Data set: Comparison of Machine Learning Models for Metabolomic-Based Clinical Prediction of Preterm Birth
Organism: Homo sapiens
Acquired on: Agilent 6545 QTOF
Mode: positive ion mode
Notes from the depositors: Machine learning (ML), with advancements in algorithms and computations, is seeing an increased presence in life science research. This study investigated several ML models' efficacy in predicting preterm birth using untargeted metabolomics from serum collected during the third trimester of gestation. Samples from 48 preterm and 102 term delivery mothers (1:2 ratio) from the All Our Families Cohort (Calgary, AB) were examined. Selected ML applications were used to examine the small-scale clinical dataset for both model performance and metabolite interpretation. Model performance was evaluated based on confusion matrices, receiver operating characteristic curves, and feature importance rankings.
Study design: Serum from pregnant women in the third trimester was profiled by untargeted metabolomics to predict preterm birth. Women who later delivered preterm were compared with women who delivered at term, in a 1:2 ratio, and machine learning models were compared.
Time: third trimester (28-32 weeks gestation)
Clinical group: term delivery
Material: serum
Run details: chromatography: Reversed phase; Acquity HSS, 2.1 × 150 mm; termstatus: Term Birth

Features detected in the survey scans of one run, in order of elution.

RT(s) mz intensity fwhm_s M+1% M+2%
655 495.293 3.0e3 3 29 -
655 339.157 1.3e3 4 26 46
655 695.396 7.9e2 2 - -
655 640.934 1.4e3 13 - -
655 839.568 1.5e3 9 - -
656 643.412 1.8e3 14 - -
656 523.862 3.2e3 12 56 -
657 324.216 3.1e3 5 18 -
657 317.114 6.3e2 5 - -
657 411.093 6.3e2 4 - -
657 409.198 2.7e3 5 24 -
658 521.384 5.7e2 13 60 -
659 621.901 1.5e3 14 - -
660 618.921 1.8e3 12 - -
660 122.097 5.9e2 105 - -
660 515.347 5.8e2 12 - -
660 621.399 2.2e3 13 29 -
660 253.143 1.7e3 4 - -
661 354.263 2.5e3 4 24 -
662 790.586 6.0e2 10 58 -
662 409.266 2.1e3 11 - -
662 355.245 1.3e3 4 - -
662 619.423 1.0e3 14 - -
662 505.329 7.9e2 11 - -
662 499.371 6.0e2 15 - -
663 501.849 2.7e3 12 58 -
663 406.788 5.8e2 6 - -
663 795.542 1.7e3 10 36 -
663 409.768 7.5e2 12 - -
664 340.393 6.5e2 19 - -
664 91.505 2.3e3 164 - -
665 599.888 1.7e3 11 - -
666 605.422 9.6e2 9 34 -
666 111.020 5.7e2 38 - -
667 596.909 1.7e3 13 67 -
667 283.224 3.2e3 5 - -
667 599.386 2.5e3 13 - -
669 600.389 6.4e2 15 - -
671 482.815 1.7e3 11 - -
671 480.337 1.3e3 12 - -
672 577.373 2.6e3 12 - -
672 694.446 6.0e2 13 77 -
672 361.177 2.3e3 6 24 -
672 751.516 1.4e3 10 - -
672 482.314 3.8e3 11 18 -
673 691.968 5.8e2 11 - -
673 479.835 2.2e3 12 19 -
673 581.365 7.7e2 7 - -
673 352.245 6.1e2 4 - -
674 577.875 1.6e3 13 38 -
674 752.519 5.9e2 10 - -
674 574.895 1.8e3 14 62 -
674 366.207 6.3e2 3 - -
675 670.457 5.6e2 10 - -
676 669.955 7.3e2 11 - -
677 146.981 1.6e3 36 - -
677 349.177 1.3e3 4 - -
677 391.187 9.5e2 10 - -
677 672.433 8.4e2 14 75 -
678 211.112 1.0e3 4 - -
679 439.188 1.9e3 4 28 34
679 385.168 8.4e2 4 29 -
679 507.328 6.4e2 6 - -
679 190.599 5.8e2 4 - -
679 509.307 2.6e3 3 24 -
679 532.382 7.9e2 4 36 -
679 458.324 7.1e2 10 - -
680 463.302 5.9e2 7 - -
680 419.276 5.9e2 6 - -
680 461.304 5.7e2 10 - -
680 375.250 6.4e2 8 - -
681 361.177 1.5e3 9 - -
681 460.300 2.3e3 10 50 -
681 553.384 1.1e3 11 35 -
681 457.822 1.6e3 10 - -
682 555.862 1.3e3 11 - -
682 467.308 1.0e3 10 50 -
682 647.942 8.1e2 12 71 -
683 552.882 1.6e3 12 - -
683 555.360 2.3e3 11 - -
683 707.490 8.5e2 9 - -
683 650.922 7.6e2 12 - -
683 464.830 5.7e2 10 - -
684 144.982 3.6e3 40 - -
684 650.420 1.0e3 12 37 -
684 105.953 5.6e2 30 - -
685 103.955 1.1e3 34 - -
686 649.448 7.0e2 6 - -
686 530.869 1.2e3 16 - -
686 533.347 1.5e3 16 - -
686 600.466 6.3e2 6 - -
687 313.213 9.5e2 9 - -
687 350.304 6.1e2 4 - -
687 327.229 4.0e3 4 18 -
687 305.246 8.4e2 4 - -
688 718.472 1.6e3 3 35 -
688 605.422 1.0e3 6 39 -
688 745.408 7.6e2 3 - -
688 143.959 1.1e3 8 - -
689 485.322 6.9e2 4 - -
